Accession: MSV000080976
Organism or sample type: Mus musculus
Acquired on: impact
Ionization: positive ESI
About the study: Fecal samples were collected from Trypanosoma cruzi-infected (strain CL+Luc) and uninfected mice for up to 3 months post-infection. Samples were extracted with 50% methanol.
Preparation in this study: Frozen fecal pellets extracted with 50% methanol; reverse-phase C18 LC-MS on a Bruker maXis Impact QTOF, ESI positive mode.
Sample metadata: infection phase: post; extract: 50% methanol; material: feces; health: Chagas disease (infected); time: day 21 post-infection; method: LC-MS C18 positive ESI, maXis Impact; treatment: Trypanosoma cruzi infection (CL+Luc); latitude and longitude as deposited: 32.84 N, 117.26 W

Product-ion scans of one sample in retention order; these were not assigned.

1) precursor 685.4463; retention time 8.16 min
99.086 | 0.02; 103.044 | 0.02;
115.078 | 0.02; 117.094 | 0.04;
133.089 | 0.02; 147.068 | 0.02;
157.107 | 0.02; 175.136 | 0.04;
215.156 | 0.02; 389.251 | 0.02;
477.277 | 0.02; 593.359 | 0.02;
656.449 | 0.02; 685.447 | 1.00

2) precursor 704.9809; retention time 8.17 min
87.050 | 0.23; 99.085 | 0.19;
157.124 | 0.23; 175.137 | 0.43;
184.076 | 0.73; 186.116 | 0.19;
233.178 | 0.24; 389.247 | 0.37;
405.210 | 0.30; 671.437 | 0.22;
678.454 | 0.20; 701.467 | 1.00;
701.964 | 0.38; 703.439 | 0.23

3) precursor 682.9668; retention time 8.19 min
117.095 | 0.34; 133.091 | 0.24;
186.126 | 0.25; 313.202 | 0.27;
389.248 | 0.36; 419.225 | 0.29;
625.412 | 0.22; 656.443 | 0.24;
656.938 | 0.21; 679.455 | 1.00;
679.972 | 0.30; 680.461 | 0.32

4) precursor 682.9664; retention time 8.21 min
117.098 | 0.30; 175.137 | 0.40;
233.177 | 0.24; 361.192 | 0.19;
656.941 | 0.28; 679.457 | 1.00;
679.964 | 0.35; 680.460 | 0.37

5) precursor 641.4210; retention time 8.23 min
99.085 | 0.02; 117.056 | 0.03;
117.094 | 0.03; 175.136 | 0.03;
233.176 | 0.04; 389.211 | 0.03;
447.260 | 0.04; 505.323 | 0.02;
563.337 | 0.02; 581.734 | 0.02;
612.416 | 0.05; 612.921 | 0.03;
613.425 | 0.02; 641.419 | 1.00

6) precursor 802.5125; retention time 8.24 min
99.084 | 0.04; 103.045 | 0.03;
117.094 | 0.10; 157.109 | 0.04;
157.124 | 0.05; 175.136 | 0.07;
215.149 | 0.03; 313.200 | 0.03;
389.252 | 0.04; 401.345 | 0.06;
402.348 | 0.03; 711.417 | 0.05;
769.454 | 0.05; 802.520 | 1.00

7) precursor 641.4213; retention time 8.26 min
99.082 | 0.02; 117.058 | 0.02;
117.095 | 0.03; 175.137 | 0.04;
233.181 | 0.03; 447.257 | 0.02;
505.298 | 0.03; 563.344 | 0.02;
563.372 | 0.03; 603.406 | 0.04;
612.420 | 0.04; 612.926 | 0.06;
613.416 | 0.02; 641.421 | 1.00

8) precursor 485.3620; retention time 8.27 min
483.377 | 0.13; 485.363 | 1.00

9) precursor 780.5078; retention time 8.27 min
99.084 | 0.03; 103.044 | 0.03;
117.095 | 0.09; 157.127 | 0.03;
175.136 | 0.06; 186.127 | 0.04;
233.177 | 0.05; 389.253 | 0.03;
447.300 | 0.03; 609.345 | 0.02;
725.430 | 0.03; 726.428 | 0.02;
778.877 | 0.05; 780.505 | 1.00

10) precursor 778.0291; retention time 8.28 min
99.085 | 0.23; 103.041 | 0.22;
115.079 | 0.21; 117.095 | 1.00;
133.089 | 0.18; 157.107 | 0.22;
175.136 | 0.44; 186.128 | 0.25;
389.251 | 0.30; 447.298 | 0.19;
609.346 | 0.23; 725.439 | 0.29;
774.522 | 0.39; 775.015 | 0.32

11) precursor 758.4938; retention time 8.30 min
99.086 | 0.03; 117.094 | 0.10;
118.098 | 0.02; 157.104 | 0.04;
175.136 | 0.04; 233.176 | 0.03;
244.170 | 0.02; 333.158 | 0.03;
389.253 | 0.04; 447.296 | 0.06;
563.376 | 0.02; 729.490 | 0.02;
730.486 | 0.02; 758.493 | 1.00

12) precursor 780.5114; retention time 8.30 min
99.086 | 0.04; 117.096 | 0.13;
157.106 | 0.03; 157.126 | 0.04;
175.137 | 0.08; 186.127 | 0.03;
233.180 | 0.05; 389.256 | 0.04;
493.267 | 0.04; 505.339 | 0.03;
551.300 | 0.03; 725.427 | 0.04;
778.869 | 0.13; 780.505 | 1.00

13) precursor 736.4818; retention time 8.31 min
99.085 | 0.03; 103.043 | 0.05;
115.080 | 0.03; 117.096 | 0.06;
175.135 | 0.10; 186.126 | 0.03;
313.198 | 0.04; 389.256 | 0.02;
447.294 | 0.03; 463.257 | 0.03;
505.335 | 0.04; 637.380 | 0.04;
695.431 | 0.03; 736.480 | 1.00

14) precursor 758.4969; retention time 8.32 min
99.086 | 0.03; 103.045 | 0.03;
117.095 | 0.08; 157.108 | 0.03;
157.128 | 0.03; 175.138 | 0.09;
186.128 | 0.03; 233.174 | 0.05;
389.251 | 0.04; 505.334 | 0.03;
621.419 | 0.02; 623.357 | 0.03;
739.436 | 0.02; 758.492 | 1.00

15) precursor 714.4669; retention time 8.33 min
87.047 | 0.02; 99.084 | 0.03;
103.043 | 0.02; 117.095 | 0.07;
157.108 | 0.04; 175.137 | 0.04;
233.177 | 0.04; 313.201 | 0.02;
331.216 | 0.03; 419.226 | 0.04;
447.291 | 0.02; 477.269 | 0.02;
505.342 | 0.02; 714.467 | 1.00

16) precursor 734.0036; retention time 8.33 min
103.042 | 0.27; 117.096 | 0.75;
157.108 | 0.50; 175.135 | 1.00;
233.179 | 0.54; 389.256 | 0.46;
405.207 | 0.29; 409.268 | 0.48;
447.294 | 0.33; 505.336 | 0.31;
521.300 | 0.35; 695.419 | 0.37;
730.489 | 0.85; 730.985 | 0.43

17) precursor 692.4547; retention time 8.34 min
103.045 | 0.03; 117.096 | 0.04;
175.138 | 0.02; 233.179 | 0.04;
375.204 | 0.03; 389.263 | 0.02;
433.241 | 0.03; 447.301 | 0.04;
505.335 | 0.03; 607.367 | 0.03;
663.458 | 0.02; 665.410 | 0.04;
689.432 | 0.03; 692.453 | 1.00

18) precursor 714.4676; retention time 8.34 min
103.042 | 0.02; 117.095 | 0.04;
175.139 | 0.05; 215.148 | 0.03;
233.181 | 0.02; 313.200 | 0.02;
390.257 | 0.02; 419.225 | 0.03;
447.300 | 0.02; 477.268 | 0.03;
593.353 | 0.02; 651.395 | 0.03;
709.439 | 0.02; 714.468 | 1.00

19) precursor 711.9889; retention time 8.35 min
99.086 | 0.39; 103.044 | 0.60;
117.096 | 1.00; 157.108 | 0.54;
175.138 | 0.59; 186.130 | 0.43;
233.178 | 0.76; 331.208 | 0.40;
361.184 | 0.40; 419.223 | 0.52;
685.456 | 0.43; 708.466 | 0.85;
708.974 | 0.43; 709.487 | 0.48

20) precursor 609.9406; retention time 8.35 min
99.086 | 0.24; 108.094 | 0.25;
117.096 | 1.00; 175.139 | 0.38;
233.180 | 0.43; 331.211 | 0.26;
389.254 | 0.93; 440.169 | 0.25;
447.296 | 0.78; 505.337 | 0.50;
563.372 | 0.30; 606.396 | 0.57;
606.721 | 0.89; 607.058 | 0.30

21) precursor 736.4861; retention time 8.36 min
115.080 | 0.04; 117.095 | 0.14;
131.075 | 0.05; 157.126 | 0.05;
175.135 | 0.08; 186.126 | 0.04;
233.180 | 0.04; 291.219 | 0.04;
331.210 | 0.04; 389.216 | 0.03;
447.299 | 0.07; 505.337 | 0.04;
637.379 | 0.04; 736.480 | 1.00

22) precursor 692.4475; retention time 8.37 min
87.049 | 0.03; 103.044 | 0.02;
117.095 | 0.08; 161.084 | 0.03;
175.137 | 0.03; 186.131 | 0.02;
375.197 | 0.02; 389.255 | 0.03;
433.243 | 0.02; 447.292 | 0.02;
549.323 | 0.03; 607.366 | 0.02;
663.957 | 0.02; 692.454 | 1.00

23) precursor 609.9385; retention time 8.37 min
117.094 | 1.00; 157.126 | 0.25;
175.136 | 0.76; 313.206 | 0.47;
331.210 | 0.45; 369.351 | 0.32;
370.359 | 0.27; 389.254 | 0.81;
447.296 | 0.65; 505.339 | 0.81;
545.377 | 0.32; 606.389 | 0.98;
606.721 | 0.89; 607.050 | 0.55

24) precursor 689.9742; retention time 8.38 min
115.080 | 0.50; 117.095 | 1.00;
133.085 | 0.41; 175.136 | 0.71;
186.126 | 0.80; 233.180 | 0.97;
447.293 | 0.50; 484.310 | 0.35;
505.343 | 0.43; 607.370 | 0.36;
634.758 | 0.54; 665.410 | 0.57;
686.466 | 0.70; 686.993 | 0.36

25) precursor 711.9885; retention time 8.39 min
115.080 | 0.29; 117.095 | 1.00;
175.139 | 0.46; 215.153 | 0.20;
306.277 | 0.22; 477.262 | 0.26;
651.393 | 0.20; 707.982 | 0.26;
708.481 | 0.99; 708.785 | 0.69;
708.972 | 0.65; 709.129 | 0.82;
709.444 | 0.53; 709.791 | 0.24

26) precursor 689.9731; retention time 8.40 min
108.091 | 0.77; 115.081 | 0.76;
117.095 | 1.00; 157.127 | 0.57;
184.076 | 0.67; 186.125 | 0.93;
233.178 | 0.83; 317.159 | 0.51;
429.286 | 0.61; 630.076 | 0.52;
630.412 | 0.73; 665.417 | 0.69;
686.464 | 0.77; 686.972 | 0.86

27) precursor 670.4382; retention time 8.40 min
99.087 | 0.03; 117.059 | 0.05;
117.095 | 0.07; 175.138 | 0.03;
233.179 | 0.03; 429.288 | 0.03;
447.255 | 0.03; 447.298 | 0.04;
504.339 | 0.03; 615.402 | 0.04;
615.742 | 0.03; 641.430 | 0.06;
668.387 | 0.03; 670.439 | 1.00

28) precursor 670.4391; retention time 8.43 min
89.065 | 0.02; 117.096 | 0.08;
157.106 | 0.03; 157.129 | 0.03;
175.139 | 0.06; 186.129 | 0.03;
331.213 | 0.05; 389.214 | 0.04;
389.247 | 0.03; 447.294 | 0.02;
505.291 | 0.03; 621.380 | 0.03;
641.436 | 0.03; 670.440 | 1.00

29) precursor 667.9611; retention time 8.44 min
115.080 | 0.61; 117.060 | 0.36;
117.095 | 0.92; 175.136 | 0.63;
389.217 | 0.34; 389.251 | 0.36;
447.258 | 0.44; 447.297 | 0.47;
563.335 | 0.41; 641.443 | 0.38;
664.767 | 1.00; 665.092 | 0.82;
665.436 | 0.67; 665.764 | 0.48

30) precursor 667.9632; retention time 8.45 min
117.061 | 0.33; 117.094 | 0.57;
175.137 | 0.55; 233.179 | 0.43;
389.212 | 0.45; 447.258 | 0.63;
621.380 | 0.42; 641.438 | 0.60;
641.939 | 0.39; 664.461 | 0.42;
664.772 | 0.78; 665.097 | 0.70;
665.438 | 1.00; 665.775 | 0.37

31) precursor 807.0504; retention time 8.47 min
87.049 | 0.34; 99.086 | 0.26;
115.081 | 0.31; 117.095 | 0.82;
157.108 | 0.35; 157.126 | 0.34;
175.137 | 1.00; 233.178 | 0.38;
389.256 | 0.23; 435.219 | 0.24;
783.462 | 0.31; 803.043 | 0.25;
803.542 | 0.50; 804.040 | 0.27

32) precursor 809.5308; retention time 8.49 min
115.077 | 0.03; 117.096 | 0.12;
157.107 | 0.09; 157.126 | 0.06;
175.139 | 0.08; 186.128 | 0.04;
233.176 | 0.05; 313.201 | 0.04;
389.253 | 0.07; 435.217 | 0.04;
505.338 | 0.05; 725.439 | 0.04;
807.567 | 0.04; 809.529 | 1.00

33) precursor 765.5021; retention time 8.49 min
87.047 | 0.03; 103.043 | 0.04;
108.090 | 0.03; 117.095 | 0.12;
175.136 | 0.09; 233.177 | 0.05;
405.213 | 0.03; 447.295 | 0.03;
505.337 | 0.04; 637.381 | 0.03;
679.455 | 0.03; 695.417 | 0.03;
753.473 | 0.04; 765.500 | 1.00

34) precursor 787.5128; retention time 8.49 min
99.086 | 0.05; 115.079 | 0.04;
117.095 | 0.13; 157.127 | 0.05;
175.135 | 0.07; 186.128 | 0.06;
233.179 | 0.05; 313.203 | 0.04;
389.258 | 0.08; 419.266 | 0.04;
447.293 | 0.04; 565.320 | 0.03;
681.407 | 0.04; 787.515 | 1.00

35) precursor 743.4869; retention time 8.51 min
103.043 | 0.04; 115.080 | 0.04;
117.094 | 0.08; 157.108 | 0.05;
157.129 | 0.03; 175.136 | 0.06;
233.178 | 0.03; 313.202 | 0.03;
389.252 | 0.04; 447.294 | 0.03;
467.310 | 0.03; 621.419 | 0.03;
679.459 | 0.03; 743.485 | 1.00

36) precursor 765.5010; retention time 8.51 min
117.095 | 0.08; 131.076 | 0.04;
157.124 | 0.04; 175.137 | 0.08;
186.129 | 0.05; 233.177 | 0.07;
389.254 | 0.05; 405.214 | 0.04;
438.285 | 0.04; 447.297 | 0.06;
505.334 | 0.04; 525.357 | 0.04;
695.421 | 0.05; 765.501 | 1.00

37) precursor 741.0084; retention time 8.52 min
115.080 | 0.30; 117.095 | 1.00;
157.124 | 0.44; 175.136 | 0.42;
186.128 | 0.36; 389.255 | 0.35;
438.291 | 0.34; 447.291 | 0.39;
467.313 | 0.25; 496.335 | 0.25;
505.335 | 0.32; 679.464 | 0.30;
737.499 | 0.44; 738.502 | 0.33

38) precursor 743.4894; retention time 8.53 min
81.038 | 0.03; 99.084 | 0.03;
103.043 | 0.03; 117.095 | 0.10;
157.127 | 0.04; 175.137 | 0.07;
186.129 | 0.03; 233.176 | 0.05;
389.254 | 0.04; 447.298 | 0.05;
505.338 | 0.04; 563.379 | 0.04;
621.421 | 0.05; 743.486 | 1.00

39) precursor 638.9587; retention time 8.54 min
117.095 | 0.51; 175.135 | 0.60;
233.176 | 0.26; 255.158 | 0.22;
313.200 | 0.31; 331.208 | 0.22;
389.255 | 0.37; 447.293 | 0.25;
505.333 | 0.19; 635.415 | 0.56;
635.743 | 1.00; 636.077 | 0.96;
636.409 | 0.36; 637.436 | 0.46

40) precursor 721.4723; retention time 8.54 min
81.035 | 0.03; 99.086 | 0.03;
103.043 | 0.03; 117.095 | 0.06;
157.127 | 0.05; 175.136 | 0.05;
184.078 | 0.04; 313.202 | 0.03;
331.212 | 0.03; 389.251 | 0.02;
491.292 | 0.03; 692.483 | 0.03;
718.464 | 0.03; 721.474 | 1.00

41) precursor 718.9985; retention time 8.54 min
87.050 | 0.38; 99.086 | 0.44;
103.043 | 0.48; 108.092 | 0.52;
115.081 | 0.43; 117.095 | 1.00;
157.123 | 0.36; 175.136 | 0.91;
233.176 | 0.63; 433.241 | 0.42;
447.292 | 0.57; 491.281 | 0.40;
665.409 | 0.45; 715.479 | 0.49

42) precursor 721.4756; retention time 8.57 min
81.036 | 0.03; 115.079 | 0.03;
117.096 | 0.05; 157.125 | 0.02;
175.138 | 0.05; 313.199 | 0.03;
375.201 | 0.02; 389.255 | 0.04;
433.240 | 0.03; 447.296 | 0.03;
491.285 | 0.03; 607.370 | 0.03;
718.471 | 0.02; 721.474 | 1.00

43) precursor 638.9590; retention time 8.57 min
117.095 | 0.48; 175.136 | 0.27;
186.127 | 0.28; 331.213 | 0.26;
389.259 | 0.27; 447.294 | 0.47;
505.336 | 0.18; 563.377 | 0.30;
621.416 | 0.23; 635.412 | 0.78;
635.746 | 1.00; 636.081 | 0.46;
636.423 | 0.27; 637.432 | 0.20

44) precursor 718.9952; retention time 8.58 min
87.049 | 0.52; 99.082 | 0.40;
108.090 | 0.43; 115.078 | 0.45;
117.095 | 1.00; 157.131 | 0.45;
175.139 | 0.82; 233.177 | 0.53;
291.222 | 0.47; 375.201 | 0.37;
389.255 | 0.64; 433.243 | 0.36;
665.419 | 0.38; 715.477 | 0.82

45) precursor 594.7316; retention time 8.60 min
103.044 | 0.15; 157.125 | 0.16;
175.135 | 0.24; 389.245 | 0.21;
407.193 | 0.22; 437.231 | 0.12;
447.296 | 0.27; 505.346 | 0.19;
563.342 | 0.24; 581.324 | 0.18;
591.388 | 0.82; 591.720 | 1.00;
592.054 | 0.42; 592.404 | 0.17

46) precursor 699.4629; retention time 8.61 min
117.095 | 0.06; 144.081 | 0.03;
157.109 | 0.03; 175.136 | 0.06;
389.214 | 0.03; 389.260 | 0.03;
447.284 | 0.03; 505.297 | 0.04;
563.342 | 0.03; 670.460 | 0.03;
696.220 | 0.05; 696.472 | 0.03;
697.445 | 0.03; 699.459 | 1.00

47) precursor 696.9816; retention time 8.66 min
99.083 | 0.56; 117.060 | 0.50;
117.094 | 0.59; 157.126 | 0.62;
175.136 | 1.00; 186.131 | 0.51;
447.256 | 0.54; 505.318 | 0.57;
621.392 | 0.48; 639.421 | 0.53;
670.453 | 0.78; 679.414 | 0.55;
693.476 | 1.00; 693.982 | 0.53

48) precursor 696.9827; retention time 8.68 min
117.060 | 0.34; 117.095 | 0.56;
157.099 | 0.33; 175.136 | 0.51;
233.179 | 0.34; 389.214 | 0.39;
389.250 | 0.53; 639.428 | 0.79;
639.759 | 0.42; 640.099 | 0.40;
670.453 | 0.35; 693.471 | 1.00;
693.971 | 0.74; 695.482 | 0.32

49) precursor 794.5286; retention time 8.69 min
99.085 | 0.09; 108.090 | 0.05;
115.081 | 0.04; 117.095 | 0.13;
157.129 | 0.06; 175.136 | 0.16;
233.177 | 0.06; 313.201 | 0.05;
389.256 | 0.05; 467.314 | 0.05;
505.340 | 0.06; 695.417 | 0.04;
791.511 | 0.04; 794.522 | 1.00

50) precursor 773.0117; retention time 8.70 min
87.049 | 0.07; 99.084 | 0.13;
115.078 | 0.08; 117.095 | 0.16;
157.124 | 0.08; 175.136 | 0.13;
233.178 | 0.09; 389.253 | 0.09;
438.287 | 0.07; 447.291 | 0.07;
505.336 | 0.09; 563.378 | 0.07;
679.457 | 0.06; 773.008 | 1.00

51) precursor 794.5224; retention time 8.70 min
99.084 | 0.07; 117.094 | 0.14;
157.123 | 0.04; 175.135 | 0.08;
233.177 | 0.04; 402.260 | 0.04;
447.296 | 0.06; 453.301 | 0.05;
467.311 | 0.07; 496.835 | 0.05;
505.341 | 0.05; 535.331 | 0.05;
563.382 | 0.06; 794.521 | 1.00

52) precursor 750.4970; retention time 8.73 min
117.096 | 0.07; 175.135 | 0.05;
186.127 | 0.05; 233.178 | 0.05;
389.253 | 0.05; 433.247 | 0.04;
447.295 | 0.04; 549.337 | 0.05;
723.444 | 0.04; 747.486 | 0.10;
747.817 | 0.10; 748.156 | 0.07;
748.487 | 0.06; 750.496 | 1.00

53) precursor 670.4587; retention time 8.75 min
99.085 | 0.03; 117.095 | 0.10;
175.136 | 0.06; 233.179 | 0.05;
313.200 | 0.03; 331.213 | 0.02;
389.255 | 0.04; 447.293 | 0.06;
505.336 | 0.06; 563.383 | 0.04;
610.074 | 0.03; 621.425 | 0.03;
668.067 | 0.03; 670.459 | 1.00

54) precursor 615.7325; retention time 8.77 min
87.050 | 0.07; 89.064 | 0.06;
117.093 | 0.14; 175.137 | 0.06;
331.212 | 0.08; 371.238 | 0.04;
389.252 | 0.09; 407.193 | 0.04;
447.292 | 0.14; 505.334 | 0.07;
563.375 | 0.07; 573.369 | 0.04;
612.416 | 0.09; 615.728 | 1.00

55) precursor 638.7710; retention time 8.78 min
87.048 | 0.80; 99.085 | 0.45;
103.044 | 0.44; 115.078 | 0.56;
117.093 | 1.00; 133.089 | 0.46;
331.209 | 0.59; 371.243 | 0.46;
389.257 | 0.71; 433.245 | 0.44;
447.292 | 0.63; 505.330 | 0.44;
597.348 | 0.46; 635.424 | 0.42

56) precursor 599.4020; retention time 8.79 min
87.050 | 0.14; 103.045 | 0.15;
117.097 | 0.22; 175.137 | 0.17;
313.200 | 0.18; 363.165 | 0.15;
389.262 | 0.15; 421.209 | 0.11;
447.291 | 0.18; 596.058 | 0.64;
596.392 | 1.00; 596.731 | 0.38;
597.060 | 0.13; 597.396 | 0.11

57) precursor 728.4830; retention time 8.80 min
99.083 | 0.06; 115.079 | 0.03;
117.059 | 0.04; 117.096 | 0.11;
133.091 | 0.03; 175.137 | 0.07;
233.177 | 0.03; 389.213 | 0.04;
447.264 | 0.05; 505.335 | 0.03;
563.373 | 0.07; 621.409 | 0.03;
679.434 | 0.05; 728.480 | 1.00

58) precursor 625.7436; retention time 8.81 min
117.094 | 0.19; 176.140 | 0.09;
313.201 | 0.10; 389.254 | 0.15;
433.261 | 0.10; 447.297 | 0.16;
505.317 | 0.10; 621.413 | 0.10;
622.430 | 0.13; 622.716 | 0.10;
623.039 | 0.13; 623.705 | 0.16;
624.042 | 0.22; 625.741 | 1.00

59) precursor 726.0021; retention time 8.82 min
115.080 | 0.43; 117.095 | 1.00;
157.126 | 0.35; 175.136 | 0.59;
186.130 | 0.31; 233.179 | 0.35;
389.219 | 0.25; 389.252 | 0.57;
447.299 | 0.32; 621.384 | 0.25;
722.510 | 0.43; 722.799 | 0.35;
723.125 | 0.28; 723.457 | 0.26

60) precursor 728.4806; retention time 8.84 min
99.086 | 0.05; 115.080 | 0.05;
117.095 | 0.13; 175.137 | 0.11;
233.177 | 0.05; 389.249 | 0.08;
447.294 | 0.04; 505.302 | 0.05;
563.337 | 0.06; 621.386 | 0.03;
699.476 | 0.04; 699.963 | 0.03;
703.788 | 0.03; 728.480 | 1.00

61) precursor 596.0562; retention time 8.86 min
117.094 | 0.13; 133.090 | 0.08;
175.138 | 0.13; 313.202 | 0.10;
336.071 | 0.08; 360.216 | 0.07;
389.246 | 0.11; 396.091 | 0.09;
429.288 | 0.08; 447.290 | 0.24;
448.299 | 0.09; 505.328 | 0.12;
534.332 | 0.08; 596.059 | 1.00

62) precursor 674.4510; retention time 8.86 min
115.078 | 0.12; 117.094 | 0.17;
133.090 | 0.20; 175.138 | 0.11;
233.177 | 0.12; 615.077 | 0.13;
670.464 | 0.15; 670.956 | 0.93;
671.464 | 0.57; 671.760 | 0.12;
671.960 | 0.20; 672.410 | 0.21;
672.742 | 0.18; 674.442 | 1.00

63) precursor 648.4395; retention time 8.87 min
103.043 | 0.30; 117.094 | 0.50;
157.109 | 0.23; 157.127 | 0.25;
175.136 | 0.30; 233.181 | 0.25;
389.253 | 0.25; 447.300 | 0.44;
621.408 | 0.22; 644.767 | 0.24;
645.089 | 0.98; 645.426 | 1.00;
645.757 | 0.40; 648.445 | 0.65

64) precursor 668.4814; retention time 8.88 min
99.084 | 0.46; 115.079 | 0.49;
117.095 | 0.88; 133.090 | 0.89;
175.136 | 0.86; 233.178 | 0.59;
389.240 | 0.48; 447.292 | 0.52;
505.336 | 0.62; 563.378 | 0.63;
644.769 | 0.47; 664.766 | 0.65;
665.092 | 0.68; 665.424 | 1.00

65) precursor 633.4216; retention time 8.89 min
115.081 | 0.45; 117.095 | 1.00;
157.125 | 0.47; 175.136 | 0.47;
389.250 | 0.44; 447.293 | 0.92;
496.829 | 0.43; 505.334 | 0.41;
563.373 | 0.46; 630.074 | 0.98;
630.407 | 0.90; 630.745 | 0.82;
631.097 | 0.42; 631.403 | 0.75

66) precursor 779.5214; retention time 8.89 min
99.085 | 0.05; 117.095 | 0.11;
157.125 | 0.06; 175.136 | 0.13;
186.125 | 0.05; 233.179 | 0.06;
375.237 | 0.06; 389.254 | 0.08;
431.289 | 0.05; 447.298 | 0.10;
525.352 | 0.05; 563.384 | 0.05;
665.438 | 0.06; 779.524 | 1.00

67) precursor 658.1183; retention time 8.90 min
99.084 | 0.64; 115.081 | 0.48;
117.094 | 1.00; 133.091 | 0.83;
157.120 | 0.46; 175.135 | 0.77;
233.176 | 0.59; 331.208 | 0.39;
389.224 | 0.39; 389.250 | 0.49;
447.295 | 0.56; 505.342 | 0.51;
655.097 | 0.44; 656.434 | 0.38

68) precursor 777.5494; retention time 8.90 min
99.085 | 0.31; 117.095 | 1.00;
157.126 | 0.59; 175.136 | 0.87;
186.127 | 0.36; 233.176 | 0.43;
389.253 | 0.54; 447.298 | 0.34;
489.317 | 0.29; 505.332 | 0.38;
563.377 | 0.29; 679.458 | 0.34;
723.450 | 0.30; 723.482 | 0.31

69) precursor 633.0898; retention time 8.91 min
117.095 | 0.43; 133.090 | 0.25;
175.136 | 0.33; 233.179 | 0.27;
389.257 | 0.30; 447.289 | 0.39;
505.329 | 0.34; 563.372 | 0.33;
629.735 | 0.25; 630.076 | 1.00;
630.414 | 0.99; 630.751 | 0.59;
631.085 | 0.49; 631.407 | 0.30

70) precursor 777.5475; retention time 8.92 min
99.084 | 0.28; 108.091 | 0.47;
117.095 | 1.00; 157.126 | 0.35;
175.137 | 0.73; 233.179 | 0.36;
389.255 | 0.46; 433.276 | 0.32;
447.292 | 0.41; 489.314 | 0.32;
496.333 | 0.34; 505.339 | 0.35;
621.420 | 0.29; 665.450 | 0.27

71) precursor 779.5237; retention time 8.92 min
117.096 | 0.11; 157.110 | 0.06;
157.125 | 0.06; 175.138 | 0.12;
186.128 | 0.07; 389.255 | 0.06;
447.296 | 0.11; 460.305 | 0.06;
489.321 | 0.07; 491.315 | 0.06;
525.357 | 0.06; 679.460 | 0.06;
737.502 | 0.06; 779.520 | 1.00

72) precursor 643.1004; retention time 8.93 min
89.064 | 0.49; 103.044 | 0.36;
115.080 | 0.45; 117.095 | 1.00;
133.089 | 0.37; 157.126 | 0.43;
175.136 | 0.87; 389.246 | 0.40;
409.269 | 0.53; 447.295 | 0.40;
505.330 | 0.39; 640.083 | 0.66;
640.418 | 0.59; 641.411 | 0.36

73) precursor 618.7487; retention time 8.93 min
103.043 | 0.22; 115.080 | 0.29;
117.096 | 0.63; 157.126 | 0.24;
175.136 | 0.49; 233.179 | 0.24;
363.165 | 0.24; 371.242 | 0.33;
389.249 | 0.37; 447.296 | 0.22;
595.331 | 0.27; 615.407 | 0.74;
615.734 | 1.00; 616.071 | 0.45

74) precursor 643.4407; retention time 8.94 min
87.049 | 0.51; 117.095 | 1.00;
133.090 | 0.95; 175.137 | 0.87;
233.179 | 0.65; 313.203 | 0.54;
389.251 | 0.89; 447.291 | 0.87;
490.318 | 0.44; 505.334 | 0.65;
621.415 | 0.57; 625.342 | 0.41;
640.417 | 0.86; 641.433 | 0.72

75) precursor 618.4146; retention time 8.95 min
115.081 | 0.18; 117.095 | 0.32;
157.127 | 0.17; 175.136 | 0.51;
313.200 | 0.15; 389.248 | 0.16;
447.296 | 0.26; 505.338 | 0.13;
563.386 | 0.22; 615.051 | 0.14;
615.407 | 1.00; 615.740 | 0.79;
616.078 | 0.60; 616.411 | 0.24

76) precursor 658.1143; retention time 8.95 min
99.086 | 0.33; 117.095 | 1.00;
133.089 | 0.32; 157.107 | 0.35;
157.127 | 0.53; 175.136 | 0.57;
331.213 | 0.35; 389.253 | 0.51;
505.337 | 0.52; 563.379 | 0.39;
621.429 | 0.35; 655.083 | 0.35;
655.433 | 0.45; 655.936 | 0.35

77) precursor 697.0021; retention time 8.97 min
99.084 | 0.51; 115.080 | 0.42;
117.095 | 1.00; 133.090 | 0.47;
157.107 | 0.43; 175.137 | 0.83;
233.179 | 0.60; 389.253 | 0.85;
447.296 | 0.95; 505.338 | 0.74;
563.379 | 0.60; 679.454 | 0.41;
693.460 | 0.43; 693.795 | 0.74

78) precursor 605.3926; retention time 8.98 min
87.049 | 0.09; 115.079 | 0.09;
117.094 | 0.09; 175.139 | 0.09;
313.201 | 0.05; 319.140 | 0.10;
331.211 | 0.09; 389.250 | 0.09;
447.296 | 0.12; 490.302 | 0.06;
505.337 | 0.13; 563.376 | 0.08;
603.411 | 0.24; 605.394 | 1.00

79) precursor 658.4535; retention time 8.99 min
89.064 | 0.30; 117.096 | 0.80;
133.090 | 0.32; 157.128 | 0.30;
175.137 | 0.40; 233.176 | 0.28;
389.256 | 0.36; 505.334 | 0.38;
654.763 | 0.42; 655.094 | 0.45;
655.433 | 1.00; 655.933 | 0.57;
656.421 | 0.35; 656.747 | 0.45

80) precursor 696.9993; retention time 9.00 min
99.086 | 0.14; 115.079 | 0.17;
117.095 | 0.27; 175.138 | 0.37;
233.180 | 0.18; 389.252 | 0.14;
447.289 | 0.17; 505.337 | 0.18;
621.420 | 0.15; 679.457 | 0.19;
693.454 | 0.46; 693.793 | 1.00;
694.127 | 0.47; 694.457 | 0.23

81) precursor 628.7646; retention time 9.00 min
117.096 | 0.13; 175.136 | 0.13;
223.067 | 0.61; 224.066 | 0.14;
225.047 | 0.28; 285.012 | 0.31;
286.012 | 0.12; 299.065 | 0.58;
355.073 | 1.00; 356.073 | 0.26;
357.070 | 0.19; 359.028 | 0.31;
371.101 | 0.26; 389.252 | 0.13

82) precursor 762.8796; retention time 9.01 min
99.084 | 0.78; 115.080 | 0.71;
117.094 | 0.73; 157.108 | 0.52;
157.126 | 0.69; 175.136 | 1.00;
186.128 | 0.49; 233.178 | 0.78;
447.296 | 0.68; 496.331 | 0.53;
563.378 | 0.90; 621.417 | 0.50;
679.460 | 0.57; 759.512 | 0.47

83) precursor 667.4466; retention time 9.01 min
99.085 | 0.63; 103.041 | 0.62;
115.078 | 0.94; 117.096 | 0.88;
175.136 | 0.85; 233.178 | 0.62;
389.257 | 0.71; 645.094 | 0.57;
651.431 | 0.55; 664.100 | 0.58;
664.442 | 1.00; 664.772 | 0.96;
665.102 | 0.61; 665.425 | 0.63

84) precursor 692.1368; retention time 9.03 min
87.047 | 0.25; 89.065 | 0.25;
115.078 | 0.53; 117.095 | 1.00;
133.090 | 0.45; 137.110 | 0.27;
157.126 | 0.25; 175.138 | 0.46;
233.178 | 0.37; 389.254 | 0.43;
447.291 | 0.33; 505.335 | 0.32;
563.377 | 0.27; 634.433 | 0.24

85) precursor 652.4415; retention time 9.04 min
87.049 | 0.45; 103.043 | 0.42;
108.089 | 0.37; 115.079 | 0.42;
175.137 | 0.39; 177.115 | 0.41;
447.297 | 0.35; 630.419 | 0.53;
648.937 | 1.00; 649.193 | 0.35;
649.419 | 0.77; 649.749 | 0.83;
650.094 | 0.69; 650.405 | 0.50

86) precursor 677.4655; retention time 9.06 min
87.049 | 0.40; 115.079 | 0.56;
117.094 | 1.00; 133.090 | 0.97;
157.127 | 0.49; 175.137 | 0.44;
389.253 | 0.36; 419.261 | 0.36;
447.298 | 0.35; 505.328 | 0.43;
674.101 | 0.47; 674.201 | 0.38;
674.458 | 0.88; 674.780 | 0.37

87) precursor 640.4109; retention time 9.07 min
87.048 | 0.21; 89.065 | 0.05;
117.094 | 0.06; 133.089 | 0.05;
177.115 | 0.05; 389.252 | 0.06;
447.291 | 0.09; 505.337 | 0.10;
617.402 | 0.05; 637.433 | 0.27;
637.677 | 0.22; 637.932 | 0.17;
638.177 | 0.12; 640.412 | 1.00

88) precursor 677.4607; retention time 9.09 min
87.050 | 0.49; 99.084 | 0.83;
117.096 | 0.63; 133.089 | 0.56;
157.128 | 0.50; 175.137 | 0.46;
177.117 | 0.58; 233.177 | 0.48;
389.253 | 1.00; 447.295 | 0.75;
563.376 | 0.74; 621.412 | 0.45;
673.952 | 0.63; 674.460 | 0.81

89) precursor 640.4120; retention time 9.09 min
87.048 | 0.13; 117.097 | 0.07;
175.136 | 0.10; 233.175 | 0.06;
389.254 | 0.10; 396.228 | 0.06;
447.293 | 0.07; 505.337 | 0.08;
617.412 | 0.07; 637.438 | 0.21;
637.681 | 0.29; 637.932 | 0.28;
638.180 | 0.12; 640.411 | 1.00

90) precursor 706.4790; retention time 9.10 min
115.079 | 0.20; 117.095 | 0.32;
133.088 | 0.16; 175.136 | 0.21;
184.076 | 0.19; 233.178 | 0.14;
447.294 | 0.18; 699.098 | 0.15;
702.787 | 0.49; 703.120 | 1.00;
703.456 | 0.99; 703.789 | 0.53;
704.127 | 0.17; 704.459 | 0.17

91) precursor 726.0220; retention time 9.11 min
115.080 | 0.23; 117.095 | 1.00;
157.126 | 0.36; 175.137 | 0.60;
233.179 | 0.47; 389.256 | 0.36;
447.296 | 0.57; 505.335 | 0.46;
563.371 | 0.22; 621.420 | 0.32;
679.461 | 0.30; 722.803 | 0.36;
723.140 | 0.59; 723.481 | 0.38
